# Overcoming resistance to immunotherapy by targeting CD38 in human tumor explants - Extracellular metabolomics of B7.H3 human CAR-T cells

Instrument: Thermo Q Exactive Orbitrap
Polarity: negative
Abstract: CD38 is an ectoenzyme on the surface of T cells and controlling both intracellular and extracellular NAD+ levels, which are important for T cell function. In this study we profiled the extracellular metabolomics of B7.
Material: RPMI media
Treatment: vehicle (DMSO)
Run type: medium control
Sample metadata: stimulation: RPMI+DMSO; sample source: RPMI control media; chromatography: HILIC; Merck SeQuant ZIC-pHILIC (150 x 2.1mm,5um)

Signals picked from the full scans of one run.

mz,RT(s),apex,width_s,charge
94.980,5,1.9e7,12,-
106.041,10,6.5e6,5,1
107.036,10,6.3e6,5,1
132.056,10,4.7e6,5,-
145.052,10,3.5e6,5,1
107.036,16,2.9e6,5,-
94.980,30,1.7e7,19,-
94.980,34,1.8e7,10,-
94.980,54,1.7e7,16,-
106.041,59,3.9e6,5,1
339.199,99,7.3e6,14,1
283.264,101,1.4e8,15,1
273.126,101,2.8e7,15,2
325.184,102,5.3e7,14,1
255.232,103,2.1e8,16,1
311.168,103,1.1e8,13,1
281.248,103,2.9e6,16,1
297.152,104,8.9e7,13,1
298.942,104,4.5e7,9,1
265.147,104,4.4e6,10,1
239.059,108,3.1e6,10,-
94.980,109,2.0e7,28,-
229.054,111,3.3e6,9,1
199.170,111,3.0e6,10,1
215.038,112,6.0e6,9,1
185.154,112,3.5e6,9,1
365.117,113,3.6e6,8,1
171.139,114,1.6e7,9,1
367.064,116,7.8e6,10,1
281.059,117,5.0e6,21,-
231.033,117,3.1e6,8,-
157.123,118,4.3e7,7,1
201.022,118,1.6e7,9,1
165.040,118,1.1e7,7,-
355.073,118,5.8e6,15,-
498.289,119,9.4e6,11,1
143.107,119,6.2e6,3,-
249.032,119,3.9e6,7,-
192.048,120,1.7e9,10,1
333.091,120,1.4e9,10,1
289.101,120,3.7e8,10,1
667.191,120,1.8e8,8,1
230.996,120,1.5e7,8,1
171.059,120,1.2e7,10,1
74.007,120,1.1e7,10,-
689.174,120,9.8e6,10,1
193.048,120,8.2e6,10,-
74.135,120,5.6e6,8,-
74.133,120,4.3e6,8,-
117.034,121,2.3e7,9,1
248.989,121,1.2e7,9,1
158.061,121,9.6e6,10,1
114.038,121,5.0e6,10,-
143.107,122,2.5e7,9,1
417.073,122,6.1e6,15,-
641.212,124,9.3e6,8,1
106.041,125,6.9e6,5,-
351.033,125,5.0e6,8,1
305.096,125,4.6e6,8,-
307.112,126,5.9e7,9,1
448.306,126,5.6e6,10,1
229.134,126,5.0e6,13,1
217.017,126,3.8e6,8,1
94.980,127,2.2e7,17,-
187.007,129,1.1e8,9,1
129.092,129,3.9e7,6,1
350.118,132,4.0e7,6,1
289.119,132,6.9e6,7,1
272.140,132,6.8e6,6,1
262.578,132,5.4e6,6,2
255.113,132,5.1e6,7,1
680.198,132,5.1e6,6,1
714.182,132,4.0e6,5,1
504.147,132,2.9e6,6,1
372.156,132,2.8e6,6,1
153.022,133,6.2e7,12,1
526.164,133,2.4e7,6,1
115.076,133,2.0e7,9,1
452.095,133,7.5e6,8,1
129.055,133,3.1e6,21,-
182.046,140,5.6e6,15,1
475.110,141,3.6e6,23,1
135.056,142,1.1e8,25,1
237.051,142,1.0e7,24,1
151.051,142,8.6e6,22,1
121.040,142,6.3e6,24,-
107.061,142,3.1e6,23,1
165.067,143,1.0e7,27,1
149.035,143,4.0e6,25,1
203.002,144,1.9e7,9,1
176.071,144,3.2e6,27,-
172.991,150,1.5e7,9,1
91.022,156,7.0e6,12,1
513.154,163,5.2e6,50,-
192.066,164,4.0e7,27,1
371.059,164,2.4e7,16,1
94.980,172,2.0e7,23,-
101.061,172,3.2e6,21,-
128.035,173,3.1e6,12,1
94.981,174,1.9e7,6,-
188.986,176,2.2e7,10,1
178.051,181,5.9e7,18,1
121.040,181,1.2e7,7,1
227.019,181,3.1e6,12,1
134.061,183,2.9e6,18,1
121.029,186,4.3e7,15,1
353.049,192,2.8e8,16,1
176.020,192,8.1e6,15,2
375.031,193,4.9e6,17,1
259.045,195,7.0e6,15,1
111.008,196,1.3e7,10,1
117.055,200,3.1e6,27,-
94.980,201,2.1e7,7,-
267.090,208,5.0e6,26,-
183.066,210,3.4e6,14,1
94.980,216,2.0e7,6,-
229.035,223,5.8e6,23,-
168.066,224,2.2e7,15,1
150.056,224,4.6e6,15,1
129.019,228,2.3e7,12,1
111.009,228,4.0e6,12,1
101.024,228,3.5e6,10,1
227.997,228,3.1e6,15,1
154.014,229,4.7e6,16,1
94.981,235,2.0e7,7,-
353.049,236,1.1e7,5,1
106.041,236,9.4e6,5,1
111.020,236,9.1e6,12,1
107.036,236,8.5e6,5,-
135.056,236,8.1e6,59,-
132.056,236,6.8e6,5,-
145.052,236,4.5e6,5,-
121.052,236,3.6e6,5,-
171.067,236,3.4e6,5,-
131.036,236,2.8e6,5,-
94.980,237,2.4e7,9,-
204.066,238,3.8e6,18,1
289.101,240,8.0e6,32,-
511.131,244,8.8e6,22,1
183.077,244,3.4e6,32,-
153.067,245,3.1e7,30,1
255.062,245,1.3e7,30,1
230.067,247,3.7e6,13,1
123.056,250,4.1e7,30,1
121.041,250,8.2e6,24,1
107.036,250,4.3e6,5,-
106.041,250,4.3e6,5,1
111.009,254,2.8e6,22,1
117.034,258,3.3e6,12,-
607.171,259,5.7e6,22,1
103.040,259,3.9e6,25,-
288.108,266,4.3e6,20,1
117.034,267,4.8e6,9,-
228.126,268,7.8e7,53,-
373.084,268,3.9e6,61,-
94.980,272,2.3e7,11,1
117.034,272,4.9e6,28,1
73.029,273,4.4e6,13,-
243.080,276,4.1e6,37,-
112.051,278,4.7e7,16,1
326.124,278,4.5e6,32,-
287.040,281,5.5e6,26,-
94.980,282,2.3e7,30,-
73.029,282,4.4e6,6,-
110.975,282,3.4e6,16,-
129.019,284,8.9e6,17,1
175.024,284,8.2e6,25,-
196.072,284,7.1e6,38,-
172.958,284,3.7e6,5,-
218.103,285,2.6e7,39,1
273.124,285,4.5e6,52,-
639.151,287,8.8e6,25,1
229.130,287,5.4e6,36,-
230.137,287,4.9e6,55,-
73.029,287,3.8e6,14,1
130.087,289,4.6e6,9,-
307.112,290,2.2e8,54,1
229.134,290,3.2e7,54,-
107.036,290,4.9e6,5,-
353.049,290,4.9e6,5,-
194.045,290,4.3e6,30,-
132.057,290,3.3e6,5,-
703.213,293,1.1e7,25,1
164.071,295,2.8e8,16,1
174.099,295,2.4e7,16,-
147.045,295,9.5e6,16,1
309.107,295,9.0e6,54,-
351.102,295,8.3e6,49,1
243.062,295,6.6e6,16,1
111.020,295,4.5e6,13,-
172.958,295,4.4e6,5,-
144.066,295,3.2e6,43,-
309.117,295,3.0e6,57,-
166.018,297,2.3e7,31,1
353.049,299,9.8e6,5,1
107.036,299,9.3e6,5,-
106.041,299,6.3e6,5,-
135.056,299,4.8e6,5,-
132.056,299,4.5e6,5,-
117.034,299,4.2e6,17,-
153.067,299,3.6e6,5,-
121.052,299,3.6e6,5,-
145.052,299,3.4e6,5,-
171.067,299,3.0e6,5,-
181.050,301,4.7e6,29,1
94.980,307,2.1e7,9,-
202.108,311,3.9e6,43,-
353.049,312,1.8e7,5,1
292.140,312,1.2e7,43,-
107.036,312,9.0e6,5,-
123.056,312,6.9e6,5,1
106.041,312,6.8e6,5,-
132.057,312,6.2e6,5,-
135.056,312,5.6e6,5,-
145.052,312,4.1e6,5,-
171.067,312,4.1e6,5,-
121.052,312,3.9e6,5,-
178.051,312,2.8e6,5,-
91.040,314,4.5e6,14,1
135.031,315,2.0e7,16,1
172.958,319,4.3e6,5,-
89.024,320,1.9e7,5,-
200.056,320,3.2e6,17,-
137.104,321,5.0e6,5,-
94.980,322,2.1e7,15,-
171.077,322,3.7e6,16,1
129.019,324,4.0e6,9,-
130.082,324,3.2e6,8,-
89.024,326,7.1e7,5,-
147.030,326,2.8e7,14,1
303.052,327,1.5e7,9,1
251.003,327,4.5e6,14,-
302.056,327,3.6e6,9,-
245.047,329,3.7e7,8,1
244.051,329,8.4e6,8,1
353.049,329,5.9e6,7,-
130.083,329,4.8e6,16,-
217.052,329,3.5e6,5,-
107.036,329,3.3e6,5,-
135.056,329,3.1e6,5,-
244.063,329,2.9e6,13,-
130.087,331,8.2e8,17,1
94.980,331,2.1e7,13,-
259.045,331,3.3e6,36,1
89.024,332,1.2e8,6,1
131.090,332,5.5e7,17,1
137.104,332,1.9e7,17,-
89.024,336,1.4e8,3,1
172.958,336,3.1e6,14,-
94.980,343,1.8e7,11,-
90.028,343,4.9e6,11,-
89.024,346,1.5e8,11,1
164.071,354,3.4e6,40,-
130.091,357,4.6e6,10,-
305.051,358,1.7e7,44,1
221.012,358,5.7e6,5,-
130.082,358,4.5e6,20,-
270.975,358,3.9e6,32,-
175.024,358,3.8e6,50,-
137.104,359,1.5e7,20,-
245.030,360,3.5e6,38,1
165.077,362,3.9e6,10,1
263.094,363,5.3e6,14,1
221.012,367,4.3e6,6,-
142.998,370,4.7e6,9,-
89.024,371,1.6e8,14,1
203.082,376,4.4e7,18,1
142.998,377,6.1e6,10,1
89.024,380,1.5e8,5,1
320.062,380,9.8e6,23,1
302.051,380,5.8e6,23,1
94.980,380,2.9e6,16,-
148.044,382,4.2e7,21,1
187.042,383,3.0e8,28,1
186.045,383,7.3e7,28,1
221.012,383,1.0e7,5,1
289.037,383,7.6e6,5,1
142.998,383,5.3e6,13,-
131.090,383,4.4e6,17,-
115.020,383,4.1e6,11,-
154.057,383,3.9e6,20,-
247.063,383,3.4e6,39,1
89.024,384,1.6e8,22,-
129.038,384,8.1e6,8,-
219.068,386,1.8e7,12,1
129.038,386,8.3e6,22,-
218.071,388,4.8e6,10,1
279.059,389,2.9e6,26,-
181.072,390,3.8e6,14,1
121.050,390,2.8e6,14,1
254.015,393,4.2e6,41,-
242.078,393,2.9e6,15,1
89.024,394,1.2e8,12,-
243.062,410,3.4e6,15,1
89.024,417,2.2e7,7,-
146.966,418,5.1e6,21,-
213.013,425,4.3e6,9,1
278.124,426,3.3e6,8,1
227.960,427,5.3e6,5,-
323.062,427,3.4e6,7,1
128.035,428,1.9e9,8,1
257.077,428,2.6e7,6,1
279.059,428,1.4e7,8,1
111.009,428,1.3e7,6,1
239.059,428,1.1e7,6,1
129.032,428,6.0e6,8,-
173.009,429,1.4e8,6,1
129.019,429,8.7e6,7,1
136.040,429,6.2e6,5,-
87.009,429,3.5e6,8,-
231.051,429,3.2e6,10,1
189.040,430,3.7e7,8,1
124.991,430,2.3e7,6,-
147.030,430,1.4e7,7,1
101.024,430,7.2e6,10,-
119.035,430,5.6e6,8,-
187.024,430,3.6e6,9,-
150.017,432,5.1e6,13,-
124.988,432,4.4e6,7,-
75.009,433,7.4e6,5,-
159.010,433,4.4e6,6,-
116.071,434,2.9e8,11,1
122.085,434,1.1e7,9,-
94.980,434,3.9e6,5,-
275.040,434,3.3e6,13,-
175.024,435,4.2e6,9,1
130.087,436,1.5e7,46,-
276.108,436,4.9e6,11,1
86.025,437,2.9e6,6,1
151.026,438,3.9e7,9,1
89.024,441,2.2e7,23,-
126.905,441,4.7e6,5,-
233.030,442,1.6e7,10,1
114.056,443,1.8e8,15,1
120.070,443,8.6e6,13,-
191.019,445,1.8e7,13,1
94.980,445,1.6e7,13,-
129.019,445,1.3e7,11,1
294.993,445,6.0e6,12,1
372.971,448,3.8e6,13,1
255.062,450,4.2e6,14,1
245.077,452,3.2e6,14,-
305.051,453,1.0e7,15,1
151.061,453,6.7e6,14,1
421.115,453,4.7e6,9,1
215.019,455,4.1e6,11,1
261.061,456,4.7e7,15,1
383.122,456,6.6e6,9,1
443.012,456,3.1e6,14,1
180.066,457,1.7e8,12,1
94.980,457,1.9e7,15,-
190.094,457,1.3e7,12,-
171.030,457,8.1e6,14,-
342.119,457,5.1e6,17,1
202.048,457,4.6e6,15,1
365.035,457,3.9e6,14,1
265.073,458,6.5e6,8,1
217.035,458,3.3e6,14,-
105.019,461,1.6e7,21,1
219.031,461,7.8e6,12,1
375.074,461,5.6e6,10,1
233.047,461,2.9e6,9,1
214.035,463,4.2e6,17,-
94.981,465,1.9e7,5,-
449.110,473,5.6e6,20,1
293.068,474,6.0e7,13,1
292.072,474,1.5e7,13,-
89.024,476,2.2e7,22,-
469.100,478,8.7e6,16,1
379.069,478,6.5e6,22,1
119.035,478,3.0e6,35,-
190.035,479,4.6e7,26,1
130.014,479,2.9e7,31,-
179.056,479,8.7e6,17,-
130.087,479,8.3e6,43,-
555.155,480,1.0e7,14,1
378.085,480,7.6e6,22,1
367.105,481,2.5e8,15,1
366.109,481,6.2e7,15,-
370.099,481,2.0e7,15,1
283.029,481,7.6e6,22,1
554.159,481,4.7e6,14,-
89.024,482,2.3e7,18,-
71.014,482,5.9e6,10,1
113.024,483,1.1e7,15,1
101.024,483,8.6e6,13,1
493.100,483,6.8e6,20,1
173.093,483,4.3e6,14,1
143.035,483,3.9e6,17,1
127.003,484,7.9e7,14,1
170.993,484,5.6e7,15,1
323.079,484,3.0e7,12,1
161.045,484,1.1e7,16,1
322.083,484,7.9e6,12,-
94.980,487,2.4e7,28,-
327.047,488,4.4e6,10,1
351.074,493,4.4e7,10,1
350.078,493,1.1e7,10,-
331.047,493,3.0e6,24,1
290.088,497,2.5e7,14,1
